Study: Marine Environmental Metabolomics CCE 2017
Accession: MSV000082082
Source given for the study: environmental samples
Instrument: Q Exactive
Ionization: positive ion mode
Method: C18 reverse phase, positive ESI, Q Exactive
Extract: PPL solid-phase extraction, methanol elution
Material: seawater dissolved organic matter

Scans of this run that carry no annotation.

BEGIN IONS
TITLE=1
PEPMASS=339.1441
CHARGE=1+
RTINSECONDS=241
173.0962 44
201.0910 45
215.1071 59
229.0859 44
229.1222 52
247.0950 48
257.1175 62
275.0919 56
275.1282 84
293.1026 45
293.1416 47
303.1238 65
321.0979 56
321.1377 100
END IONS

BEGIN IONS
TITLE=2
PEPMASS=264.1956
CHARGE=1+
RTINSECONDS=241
98.0965 6
107.0857 6
121.1013 18
123.1171 3
124.1122 9
149.0963 5
167.1068 5
204.1002 2
218.1164 2
220.2062 3
232.1464 2
246.1109 4
246.1852 2
264.1958 100
END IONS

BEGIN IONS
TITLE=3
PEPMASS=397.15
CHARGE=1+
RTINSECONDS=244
227.1066 48
241.1228 41
269.1172 52
273.1124 45
287.1277 64
305.1388 39
315.1224 87
319.1191 40
333.1340 100
343.1185 47
351.1468 42
361.1294 96
379.1400 94
397.1483 69
END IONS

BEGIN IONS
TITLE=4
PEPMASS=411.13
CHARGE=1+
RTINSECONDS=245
283.1327 64
301.1070 77
301.1430 61
319.1185 58
329.1015 71
329.1389 97
347.1128 85
347.1504 81
357.1345 55
365.1208 57
375.1472 93
393.1194 83
393.1633 100
411.1259 85
END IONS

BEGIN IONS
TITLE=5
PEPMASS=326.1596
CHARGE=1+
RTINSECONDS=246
80.0497 23
95.0856 17
133.1012 13
140.0707 15
161.0963 15
166.0864 16
175.1120 17
202.1227 19
203.1067 13
207.1384 17
262.1436 17
280.1540 98
308.1128 16
326.1598 100
END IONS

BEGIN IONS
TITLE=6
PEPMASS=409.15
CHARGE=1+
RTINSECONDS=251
211.1116 19
229.1229 19
257.1178 22
281.1168 21
285.1124 22
299.1275 34
317.1392 22
327.1228 37
345.1345 51
355.1177 19
363.1469 34
373.1302 38
391.1404 70
409.1514 100
END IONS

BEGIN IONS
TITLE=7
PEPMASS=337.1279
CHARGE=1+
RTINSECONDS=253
157.1014 26
199.1118 27
203.1063 31
217.1224 26
227.1068 33
231.1010 28
245.1159 35
273.1123 53
273.1485 36
291.1239 46
301.1077 29
319.1206 54
319.1583 37
337.1307 100
END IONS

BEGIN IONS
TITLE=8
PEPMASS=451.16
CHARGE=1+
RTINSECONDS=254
253.1221 18
281.1173 21
295.1327 22
299.1281 21
341.1393 26
345.1348 21
359.1518 21
369.1344 39
387.1446 34
405.1599 20
415.1337 31
433.1505 55
447.3466 23
451.1633 100
END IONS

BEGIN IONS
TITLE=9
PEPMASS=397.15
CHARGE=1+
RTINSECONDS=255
199.1119 35
227.1075 40
241.1227 34
245.1176 42
269.1169 51
273.1124 42
287.1277 65
315.1224 82
333.1337 100
343.1177 37
351.1446 49
361.1289 72
379.1397 74
397.1463 69
END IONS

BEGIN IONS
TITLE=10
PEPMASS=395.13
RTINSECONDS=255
257.1175 31
271.0970 27
285.1124 39
303.1233 33
313.1066 33
313.1432 37
331.1186 51
331.1548 35
349.1299 31
359.1131 41
359.1506 44
377.1252 64
377.1636 42
395.1334 100
END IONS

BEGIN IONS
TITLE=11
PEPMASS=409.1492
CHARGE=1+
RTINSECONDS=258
227.1069 22
229.1221 22
239.1073 23
241.1226 24
257.1175 27
285.1123 28
299.1277 43
317.1390 25
327.1225 43
345.1343 48
363.1458 36
373.1294 49
391.1397 64
409.1503 100
END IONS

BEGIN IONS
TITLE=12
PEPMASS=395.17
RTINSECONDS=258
243.1014 50
257.1174 53
285.1123 60
285.1483 49
313.1065 58
313.1430 78
331.1176 90
331.1552 71
349.1296 67
359.1141 66
359.1499 64
377.1248 99
377.1639 86
395.1758 100
END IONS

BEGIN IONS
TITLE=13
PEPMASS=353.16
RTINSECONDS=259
187.1119 64
215.1066 65
229.1226 60
243.1016 65
243.1385 61
261.1110 66
271.1330 79
289.1075 97
289.1436 97
307.1180 80
317.1026 60
317.1389 90
335.1133 95
335.1521 100
END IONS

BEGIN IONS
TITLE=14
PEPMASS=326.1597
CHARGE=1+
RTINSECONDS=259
95.0856 37
133.1013 11
161.0963 19
175.1119 30
193.1225 18
202.1228 17
203.1068 28
230.1177 12
248.1282 23
266.1388 14
280.1541 49
294.1331 10
308.1491 11
326.1599 100
END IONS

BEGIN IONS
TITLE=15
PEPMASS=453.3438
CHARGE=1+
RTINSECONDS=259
96.0808 9
113.1074 6
114.0915 25
209.1651 31
226.1917 10
227.1753 5
228.1599 10
322.2489 36
340.2605 5
371.1507 4
417.1597 4
435.1786 4
435.3333 67
453.3438 100
END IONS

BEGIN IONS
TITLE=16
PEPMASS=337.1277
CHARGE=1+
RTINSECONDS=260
185.0964 29
203.1067 28
213.0921 28
227.1072 38
245.1161 44
255.1373 28
273.1125 54
273.1484 34
291.1238 52
301.1078 30
301.1440 33
319.1207 54
319.1577 44
337.1311 100
END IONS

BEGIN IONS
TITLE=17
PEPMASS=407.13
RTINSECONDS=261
253.1236 13
269.1172 17
297.1479 16
315.1233 14
325.1437 21
343.1184 22
343.1555 21
361.1263 19
361.1690 15
371.1096 14
371.1530 20
389.1174 29
389.1698 32
407.1331 100
END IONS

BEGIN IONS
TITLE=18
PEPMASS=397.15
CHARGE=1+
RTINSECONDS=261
227.1066 47
269.1171 47
273.1122 53
287.1280 71
297.1119 39
315.1223 99
315.1587 42
319.1184 44
333.1341 100
343.1182 40
351.1458 49
361.1292 89
379.1389 92
397.1464 79
END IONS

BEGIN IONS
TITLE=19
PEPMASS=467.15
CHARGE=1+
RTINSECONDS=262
255.1379 28
343.1183 30
357.1309 34
367.1548 27
375.1462 27
385.1236 43
385.1725 42
403.1354 51
431.1302 26
431.1736 39
447.3472 45
449.1361 61
449.1956 27
467.1458 100
END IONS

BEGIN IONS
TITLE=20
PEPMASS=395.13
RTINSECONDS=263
257.1169 30
271.1329 25
285.1123 36
303.1231 26
313.1065 26
313.1430 40
331.1179 44
331.1546 40
349.1292 37
359.1124 32
359.1505 41
377.1238 56
377.1636 48
395.1331 100
END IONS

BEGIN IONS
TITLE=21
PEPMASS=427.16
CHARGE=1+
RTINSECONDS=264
215.1071 45
257.1176 42
285.1119 45
299.1276 66
303.1228 51
317.1383 67
327.1227 53
331.1183 49
345.1337 99
349.1299 44
363.1450 100
373.1288 61
391.1396 92
409.1511 77
END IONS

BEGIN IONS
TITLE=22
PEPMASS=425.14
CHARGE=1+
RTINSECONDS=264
269.1170 34
287.1277 35
297.1116 39
301.1064 32
315.1224 45
333.1334 33
343.1181 55
343.1548 56
361.1290 71
379.1381 48
389.1162 46
389.1671 41
407.1283 74
425.1364 100
END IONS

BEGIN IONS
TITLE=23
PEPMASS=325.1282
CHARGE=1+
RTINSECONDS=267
173.0963 53
187.1116 50
201.0911 45
215.1070 59
217.1228 51
219.1006 50
233.1173 61
243.1013 69
261.1124 98
279.1212 67
289.1076 53
289.1435 44
307.1181 86
325.1292 100
END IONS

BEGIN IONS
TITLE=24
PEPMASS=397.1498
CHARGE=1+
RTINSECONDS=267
227.1070 48
229.1224 40
241.1231 45
245.1163 41
269.1172 43
273.1122 52
287.1278 73
315.1224 79
333.1336 100
343.1176 39
351.1455 54
361.1290 81
379.1407 89
397.1460 75
END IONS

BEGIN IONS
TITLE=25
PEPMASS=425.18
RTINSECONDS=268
227.1080 61
257.1174 56
297.1110 61
301.1069 56
315.1223 93
343.1178 87
343.1545 81
361.1264 100
361.1692 64
379.1363 63
389.1150 93
389.1688 82
407.1263 97
407.1757 65
END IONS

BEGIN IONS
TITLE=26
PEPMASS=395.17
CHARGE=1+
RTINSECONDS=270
257.1160 48
271.1316 48
285.1123 53
285.1483 47
313.1061 53
313.1431 80
331.1178 88
331.1545 74
349.1291 72
359.1122 48
359.1502 78
377.1241 81
377.1622 86
395.1739 100
END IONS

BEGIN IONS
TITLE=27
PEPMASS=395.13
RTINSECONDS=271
215.1072 30
285.1121 31
285.1481 34
303.1227 31
313.1068 31
313.1432 44
331.1175 58
331.1545 54
349.1293 41
359.1123 34
359.1501 49
377.1239 58
377.1629 53
395.1326 100
END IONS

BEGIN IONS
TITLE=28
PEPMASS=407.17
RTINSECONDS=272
255.1378 25
283.1334 26
297.1128 29
297.1484 32
325.1120 24
325.1440 31
343.1209 36
343.1559 46
361.1252 31
361.1681 30
371.1525 41
389.1252 46
389.1688 50
407.1761 100
END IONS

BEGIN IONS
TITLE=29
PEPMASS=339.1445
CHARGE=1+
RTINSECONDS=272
159.1168 41
173.0965 41
187.1121 49
215.1072 48
229.1226 70
233.1164 38
247.1328 38
257.1175 67
261.1124 41
275.1277 85
293.1386 50
303.1228 66
321.1346 100
339.1451 95
END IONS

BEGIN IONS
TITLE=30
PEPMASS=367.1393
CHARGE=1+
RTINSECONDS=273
215.1066 44
229.1227 52
243.1017 46
257.1172 64
275.1285 55
285.1125 52
303.1230 86
303.1591 42
321.1344 59
331.1180 60
331.1552 52
349.1301 84
349.1670 47
367.1385 100
END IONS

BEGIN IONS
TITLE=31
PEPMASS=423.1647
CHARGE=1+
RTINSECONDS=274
253.1225 34
285.1124 27
299.1272 33
313.1431 44
341.1393 43
345.1351 30
359.1500 66
369.1326 27
377.1182 28
377.1643 31
387.1449 56
405.1166 31
405.1591 70
423.1674 100
END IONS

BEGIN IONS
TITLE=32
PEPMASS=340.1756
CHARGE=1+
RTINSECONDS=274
80.0497 26
88.0395 22
95.0856 15
140.0706 17
161.0962 12
166.0863 15
202.1225 14
205.1228 11
220.1331 10
262.1438 16
280.1541 94
294.1700 11
322.1300 16
340.1764 100
END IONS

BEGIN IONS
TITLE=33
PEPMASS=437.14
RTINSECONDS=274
267.1372 18
281.1172 21
299.1278 18
313.1433 21
327.1234 26
355.1166 19
355.1570 27
373.1235 29
373.1727 24
401.1152 23
401.1661 20
419.1247 40
419.1841 28
437.1431 100
END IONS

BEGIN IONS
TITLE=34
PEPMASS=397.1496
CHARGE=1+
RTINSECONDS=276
227.1072 45
229.1221 40
241.1225 45
245.1170 44
269.1175 44
273.1120 59
287.1277 70
291.1225 40
315.1225 78
333.1338 83
351.1444 64
361.1292 93
379.1367 89
397.1469 100
END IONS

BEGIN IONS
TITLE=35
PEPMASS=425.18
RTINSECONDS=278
255.1017 47
273.1120 45
297.1127 46
315.1224 63
333.1344 51
343.1177 74
343.1549 72
361.1289 100
361.1661 60
379.1359 53
389.1153 54
389.1678 53
407.1253 76
407.1830 54
END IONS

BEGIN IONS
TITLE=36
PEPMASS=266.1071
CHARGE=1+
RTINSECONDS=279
182.0497 100
231.0703 8
248.0963 16
266.1070 60
END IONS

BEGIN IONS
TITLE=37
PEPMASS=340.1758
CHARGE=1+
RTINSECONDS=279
88.0394 49
95.0856 25
102.0550 9
161.0962 9
175.1118 9
191.1068 8
202.1226 15
203.1068 12
230.1177 9
248.1281 12
262.1438 10
280.1542 51
322.1661 9
340.1761 100
END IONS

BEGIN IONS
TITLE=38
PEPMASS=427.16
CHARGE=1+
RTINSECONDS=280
201.0914 39
215.1070 50
257.1178 59
285.1121 52
299.1279 69
303.1229 50
317.1386 54
327.1224 49
331.1173 49
345.1338 97
363.1445 94
373.1266 46
391.1388 100
409.1504 90
END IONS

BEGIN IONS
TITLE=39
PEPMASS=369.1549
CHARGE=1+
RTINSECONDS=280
189.0909 34
203.1069 40
217.1225 35
231.1016 31
241.1227 35
245.1173 47
259.1328 52
273.1123 39
287.1275 76
291.1230 31
305.1383 100
323.1506 33
333.1336 78
351.1453 87
END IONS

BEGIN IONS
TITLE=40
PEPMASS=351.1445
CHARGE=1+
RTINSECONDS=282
157.1014 25
171.1171 23
199.1119 26
217.1226 24
227.1069 28
241.1222 32
245.1167 33
259.1324 34
269.1174 31
287.1282 59
305.1396 49
315.1228 43
333.1349 70
351.1450 100
END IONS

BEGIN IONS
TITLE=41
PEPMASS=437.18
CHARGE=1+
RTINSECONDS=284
299.1276 56
313.1434 62
327.1223 65
327.1596 71
355.1551 90
373.1224 88
373.1714 100
383.1513 51
391.1330 68
391.1780 58
401.1226 55
401.1657 85
419.1335 97
419.1829 99
END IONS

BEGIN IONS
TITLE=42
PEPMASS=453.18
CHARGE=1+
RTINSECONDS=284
283.1333 28
297.1490 30
325.1436 36
329.1386 30
343.1551 41
353.1387 33
371.1498 52
389.1161 31
389.1639 45
399.1419 35
417.1563 66
435.1701 55
447.3486 36
453.1839 100
END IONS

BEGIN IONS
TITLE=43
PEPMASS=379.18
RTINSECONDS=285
227.1068 47
241.1221 43
269.1175 47
287.1275 52
297.1119 39
297.1485 41
315.1225 73
315.1589 63
333.1339 72
343.1183 47
343.1552 43
361.1292 81
361.1674 62
379.1817 100
END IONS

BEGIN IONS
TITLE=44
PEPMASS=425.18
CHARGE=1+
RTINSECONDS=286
215.1069 49
287.1277 57
301.1440 58
315.1226 70
343.1177 67
343.1547 89
361.1291 91
361.1660 74
371.1503 48
379.1359 65
389.1153 56
389.1631 82
407.1273 100
407.1856 56
END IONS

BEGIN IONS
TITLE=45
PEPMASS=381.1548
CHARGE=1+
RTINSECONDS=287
215.1070 40
229.1233 42
243.1383 42
257.1177 42
271.1330 64
275.1282 36
289.1437 52
299.1277 76
303.1228 39
317.1389 90
335.1500 57
345.1343 88
363.1453 94
381.1566 100
END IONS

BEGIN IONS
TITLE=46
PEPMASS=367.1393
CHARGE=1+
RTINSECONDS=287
215.1066 40
229.1227 42
257.1175 58
275.1279 52
285.1121 48
285.1485 41
303.1228 89
303.1591 48
321.1344 63
331.1176 48
331.1545 59
349.1293 82
349.1670 54
367.1390 100
END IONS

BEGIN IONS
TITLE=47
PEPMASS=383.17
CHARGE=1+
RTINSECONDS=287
189.0907 56
245.1169 53
273.1123 65
273.1484 61
301.1071 64
301.1431 100
319.1175 92
319.1544 88
329.1387 61
337.1288 69
347.1130 64
347.1500 91
365.1233 91
365.1608 91
END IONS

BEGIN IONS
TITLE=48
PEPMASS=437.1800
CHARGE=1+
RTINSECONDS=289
267.1386 45
309.1481 53
313.1433 64
327.1260 60
327.1595 54
345.1341 50
355.1175 50
355.1561 65
373.1220 60
373.1697 81
383.1512 54
401.1638 97
419.1320 68
419.1792 100
END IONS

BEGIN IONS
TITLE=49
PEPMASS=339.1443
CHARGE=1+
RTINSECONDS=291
111.0806 58
145.1013 33
187.1119 45
215.1074 48
229.1225 59
233.1170 35
247.1325 47
257.1176 54
261.1131 34
275.1278 100
293.1389 52
303.1228 62
321.1349 85
339.1456 73
END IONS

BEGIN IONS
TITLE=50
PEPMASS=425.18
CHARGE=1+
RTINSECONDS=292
269.1174 68
301.1439 61
315.1224 72
315.1589 61
325.1439 71
343.1181 65
343.1549 100
361.1288 95
361.1656 93
379.1348 72
389.1143 67
389.1650 86
407.1342 83
407.1823 74
END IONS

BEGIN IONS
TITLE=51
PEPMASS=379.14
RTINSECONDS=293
227.1067 23
241.1227 25
269.1176 27
287.1283 29
297.1121 25
297.1483 29
315.1227 44
315.1592 43
333.1343 31
333.1707 22
343.1555 29
361.1296 49
361.1682 46
379.1385 100
END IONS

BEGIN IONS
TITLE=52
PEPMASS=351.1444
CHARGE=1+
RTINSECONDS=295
199.1118 26
227.1076 30
241.1226 32
245.1170 30
259.1331 33
269.1176 25
287.1278 57
287.1638 24
305.1387 43
315.1226 34
315.1592 28
333.1342 63
333.1713 27
351.1447 100
END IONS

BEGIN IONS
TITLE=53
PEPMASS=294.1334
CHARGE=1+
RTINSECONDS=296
138.0915 13
139.0388 6
150.0916 45
190.0865 47
202.1217 7
204.1021 25
230.1172 12
232.0966 6
248.1269 12
249.1243 8
258.1125 43
276.1230 86
276.1593 8
294.1339 100
END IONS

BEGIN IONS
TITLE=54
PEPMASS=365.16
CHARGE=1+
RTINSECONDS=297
241.1225 37
255.1382 39
259.1331 32
273.1486 33
283.1328 49
287.1284 31
301.1073 29
301.1429 64
319.1175 31
319.1548 43
329.1386 51
347.1120 35
347.1506 78
365.1624 100
END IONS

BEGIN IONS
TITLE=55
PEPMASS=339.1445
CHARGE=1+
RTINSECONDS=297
119.0857 32
173.0962 32
187.1119 36
215.1075 38
229.1225 51
233.1172 35
247.1325 35
257.1174 37
261.1127 33
275.1283 82
293.1389 51
303.1229 58
321.1339 72
339.1437 100
END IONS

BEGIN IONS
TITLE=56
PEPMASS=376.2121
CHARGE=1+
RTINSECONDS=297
93.0699 1
107.0856 3
109.0649 1
125.0961 1
153.0912 3
206.1178 16
298.1799 1
316.1912 1
332.2222 5
340.1937 1
358.1306 1
358.1711 1
358.2026 10
376.2121 100
END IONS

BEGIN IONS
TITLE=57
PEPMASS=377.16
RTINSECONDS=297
206.1183 15
207.1211 24
253.1229 14
257.1175 14
267.1385 19
271.1324 15
285.1487 22
313.1431 37
317.1403 14
331.1550 32
341.1387 21
359.1500 43
359.2023 22
377.1610 100
END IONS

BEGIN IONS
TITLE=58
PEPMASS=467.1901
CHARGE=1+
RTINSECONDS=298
109.0651 51
211.1122 47
269.1168 49
357.1345 54
357.1671 59
367.1541 48
385.1652 72
403.1296 67
403.1850 70
413.1638 54
431.1757 100
447.3482 71
449.1381 50
449.1923 71
END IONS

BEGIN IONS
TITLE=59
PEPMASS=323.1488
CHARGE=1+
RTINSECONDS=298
159.1171 34
175.1117 30
199.1118 30
203.1066 43
213.1277 32
217.1223 44
231.1013 35
231.1379 40
259.1326 69
277.1073 31
277.1436 43
287.1279 42
305.1394 61
323.1512 100
END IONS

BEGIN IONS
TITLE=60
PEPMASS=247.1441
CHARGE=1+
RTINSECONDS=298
148.1122 3
174.0916 15
174.1279 10
176.1072 3
188.1071 4
200.0940 4
201.0766 3
202.1228 100
212.1072 9
218.1052 3
229.1370 4
230.1178 33
247.1445 71
END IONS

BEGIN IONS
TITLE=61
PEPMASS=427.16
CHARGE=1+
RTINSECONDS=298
109.0650 47
201.0915 46
215.1072 49
299.1274 75
303.1227 68
317.1387 59
327.1235 50
331.1173 50
345.1335 91
349.1299 56
363.1453 100
373.1246 55
391.1333 72
409.1452 71
END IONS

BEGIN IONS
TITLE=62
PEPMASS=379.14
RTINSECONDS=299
241.1228 19
255.1385 18
269.1176 23
273.1117 18
287.1277 25
297.1479 27
315.1225 37
315.1588 33
333.1338 30
343.1179 20
343.1552 29
361.1292 34
361.1672 39
379.1382 100
END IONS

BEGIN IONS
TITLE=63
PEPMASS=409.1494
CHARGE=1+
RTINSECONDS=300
257.1163 19
271.1315 20
299.1256 27
317.1367 25
327.1206 24
327.1575 24
345.1318 38
345.1690 25
363.1422 29
373.1263 25
373.1636 28
391.1330 40
391.1751 21
409.1459 100
END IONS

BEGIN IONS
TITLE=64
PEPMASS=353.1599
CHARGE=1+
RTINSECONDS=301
187.1116 32
215.1071 35
229.1223 46
243.1383 53
261.1481 36
271.1328 56
275.1287 36
289.1075 37
289.1435 77
307.1543 49
317.1387 73
335.1119 41
335.1502 100
353.1617 84
END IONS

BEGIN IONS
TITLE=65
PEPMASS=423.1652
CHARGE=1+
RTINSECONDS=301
253.1223 24
257.1172 21
271.1329 29
285.1487 23
295.1326 26
299.1277 31
313.1428 37
331.1542 26
341.1387 45
359.1495 57
377.1613 30
387.1424 41
405.1547 64
423.1643 100
END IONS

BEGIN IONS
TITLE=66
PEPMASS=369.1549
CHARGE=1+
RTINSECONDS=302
203.1068 41
217.1227 49
231.1017 42
241.1227 36
245.1177 52
259.1334 50
277.1434 38
287.1275 82
291.1234 41
305.1379 100
315.1222 41
323.1490 51
333.1331 83
351.1446 81
END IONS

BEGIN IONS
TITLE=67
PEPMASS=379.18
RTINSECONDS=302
241.1230 41
269.1175 36
269.1535 33
287.1282 39
297.1483 42
315.1226 62
315.1590 51
333.1334 50
333.1713 32
343.1180 36
343.1552 48
361.1288 59
361.1668 69
379.1790 100
END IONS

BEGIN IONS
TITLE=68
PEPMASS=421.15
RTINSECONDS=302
283.1329 12
311.1277 13
311.1589 14
329.1391 15
339.1599 20
357.1339 19
357.1711 20
375.1422 18
375.1877 11
385.1212 11
385.1696 16
403.1310 24
403.1854 27
421.1486 100
END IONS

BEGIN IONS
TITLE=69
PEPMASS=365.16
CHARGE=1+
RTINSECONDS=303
199.1120 28
227.1075 32
241.1223 34
255.1377 46
259.1332 31
273.1486 32
283.1327 48
287.1287 28
301.1433 81
319.1548 56
329.1387 57
347.1130 27
347.1505 79
365.1611 100
END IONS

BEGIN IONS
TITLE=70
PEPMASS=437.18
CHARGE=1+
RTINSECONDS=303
253.1224 71
299.1273 60
309.1480 54
313.1430 54
327.1221 52
327.1595 74
355.1544 100
359.1504 53
373.1215 54
373.1681 92
391.1822 62
401.1627 99
419.1309 54
419.1790 95
END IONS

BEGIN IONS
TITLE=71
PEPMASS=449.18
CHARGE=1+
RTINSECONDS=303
297.1478 41
311.1277 42
325.1440 41
339.1601 50
343.1555 43
367.1550 70
371.1494 41
385.1267 42
385.1674 66
403.1314 45
403.1786 38
413.1586 73
431.1304 52
431.1778 100
END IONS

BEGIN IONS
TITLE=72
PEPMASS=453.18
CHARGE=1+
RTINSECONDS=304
109.0651 27
301.1437 26
311.1276 31
325.1434 36
343.1554 32
353.1390 26
371.1495 53
375.1457 25
389.1608 54
399.1407 30
417.1544 49
435.1660 47
447.3511 29
453.1805 100
END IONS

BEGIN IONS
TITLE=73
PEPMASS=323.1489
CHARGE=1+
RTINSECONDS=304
171.1169 31
199.1122 35
203.1065 36
217.0869 33
217.1223 37
231.1016 33
231.1378 37
241.1226 30
245.1167 30
259.1329 72
277.1436 48
287.1278 49
305.1389 60
323.1512 100
END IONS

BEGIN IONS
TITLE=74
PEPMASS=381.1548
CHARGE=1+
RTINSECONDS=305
215.1071 32
229.1226 37
243.1379 34
257.1173 38
271.1328 53
275.1279 42
289.1433 45
299.1276 58
303.1228 28
317.1386 78
335.1496 50
345.1338 63
363.1451 83
381.1544 100
END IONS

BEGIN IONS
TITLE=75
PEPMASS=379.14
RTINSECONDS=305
227.1070 24
241.1222 23
255.1382 21
269.1175 24
287.1280 25
297.1481 25
315.1227 38
315.1589 39
333.1335 33
343.1180 22
343.1551 34
361.1288 38
361.1671 40
379.1377 100
END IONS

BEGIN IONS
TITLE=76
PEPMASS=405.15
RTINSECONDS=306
253.1223 11
267.1385 11
281.1166 9
295.1321 12
299.1335 9
313.1437 12
341.1383 20
341.1760 14
359.1502 16
369.1291 11
369.1760 10
387.1414 22
387.1832 13
405.1541 100
END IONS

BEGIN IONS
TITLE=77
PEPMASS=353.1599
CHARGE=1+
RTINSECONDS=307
215.1071 36
229.1224 60
243.1383 54
247.1332 48
261.1487 37
271.1328 68
275.1278 45
289.1077 39
289.1433 100
307.1540 58
317.1384 81
335.1120 37
335.1495 99
353.1597 86
END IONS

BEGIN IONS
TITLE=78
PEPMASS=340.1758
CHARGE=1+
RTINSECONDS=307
80.0497 26
95.0856 48
119.0856 16
133.1013 21
161.0963 19
166.0864 17
175.1119 48
202.1227 32
203.1068 38
207.1383 21
234.1490 25
262.1436 24
294.1696 87
340.1761 100
END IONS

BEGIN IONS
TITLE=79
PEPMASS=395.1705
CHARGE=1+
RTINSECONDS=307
243.1385 40
257.1178 38
271.1328 44
285.1486 52
313.1435 66
317.1390 37
331.1180 43
331.1545 87
349.1290 34
349.1663 46
359.1495 69
377.1223 42
377.1607 92
395.1716 100
END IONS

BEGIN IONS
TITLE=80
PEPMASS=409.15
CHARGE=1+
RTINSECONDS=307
257.1178 17
271.1312 17
285.1104 17
299.1259 27
327.1209 17
327.1573 21
345.1314 36
345.1691 24
363.1427 28
373.1239 22
373.1679 24
391.1335 39
391.1760 18
409.1454 100
END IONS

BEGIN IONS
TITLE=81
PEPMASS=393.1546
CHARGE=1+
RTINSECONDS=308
227.1077 15
241.1220 18
255.1387 17
269.1176 16
283.1324 21
287.1276 16
301.1436 24
311.1271 22
329.1389 41
329.1756 16
347.1508 23
357.1338 26
375.1434 52
393.1548 100
END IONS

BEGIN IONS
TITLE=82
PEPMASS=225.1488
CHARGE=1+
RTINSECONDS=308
81.0701 4
85.0286 100
107.0856 7
121.1013 7
123.1169 59
125.0962 6
139.1118 4
149.0963 4
151.0756 11
167.1068 6
207.1382 89
225.1488 23
END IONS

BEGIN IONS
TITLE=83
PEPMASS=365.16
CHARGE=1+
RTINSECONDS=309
199.1117 29
213.1277 33
241.1226 35
255.1383 49
259.1334 31
273.1480 32
283.1331 40
287.1280 29
301.1432 64
319.1546 48
329.1384 53
347.1128 28
347.1505 87
365.1608 100
END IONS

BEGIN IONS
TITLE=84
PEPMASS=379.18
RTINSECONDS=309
241.1225 38
255.1381 39
269.1173 39
269.1536 39
287.1281 41
297.1483 47
315.1227 67
315.1593 67
333.1340 51
343.1180 42
343.1554 61
361.1286 76
361.1670 79
379.1779 100
END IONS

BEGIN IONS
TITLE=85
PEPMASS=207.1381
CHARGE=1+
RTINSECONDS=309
81.0702 3
85.0286 100
119.0858 3
123.1169 41
147.0805 3
151.0757 5
161.0962 4
189.1276 8
207.1380 42
END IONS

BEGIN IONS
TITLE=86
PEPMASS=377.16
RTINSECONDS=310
125.1326 18
164.9887 19
225.1275 24
253.1220 21
267.1379 24
271.1330 21
285.1483 26
295.1331 21
313.1434 45
331.1543 41
341.1397 27
359.1123 20
359.1499 54
377.1610 100
END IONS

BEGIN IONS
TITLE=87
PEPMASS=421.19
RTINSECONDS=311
283.1329 29
297.1118 27
311.1272 36
329.1388 31
339.1231 28
339.1599 34
357.1311 39
357.1727 41
375.1403 36
385.1198 29
385.1689 47
403.1303 52
403.1840 56
421.1909 100
END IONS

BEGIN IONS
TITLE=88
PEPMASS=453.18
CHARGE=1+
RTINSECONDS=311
283.1324 42
297.1479 33
311.1279 41
325.1440 38
343.1546 38
353.1381 32
357.1347 33
371.1478 51
389.1599 71
399.1382 40
417.1501 64
435.1669 71
447.3477 46
453.1827 100
END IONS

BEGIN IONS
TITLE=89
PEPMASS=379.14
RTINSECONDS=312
255.1373 18
269.1175 18
269.1533 20
287.1279 20
297.1484 24
301.1434 18
315.1224 32
315.1590 38
333.1335 27
343.1176 18
343.1546 31
361.1283 32
361.1668 40
379.1377 100
END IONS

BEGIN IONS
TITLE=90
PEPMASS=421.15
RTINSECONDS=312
255.1014 11
297.1489 11
311.1270 12
311.1636 13
339.1599 20
357.1378 14
357.1713 20
367.1543 11
375.1395 14
385.1195 12
385.1677 20
403.1394 25
403.1862 24
421.1483 100
END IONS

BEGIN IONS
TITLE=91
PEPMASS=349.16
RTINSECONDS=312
229.1222 57
239.1432 47
243.1013 50
243.1374 53
257.1167 68
257.1532 55
271.1335 45
285.1129 54
285.1487 100
303.1231 75
303.1596 93
313.1429 63
331.1180 77
331.1549 100
END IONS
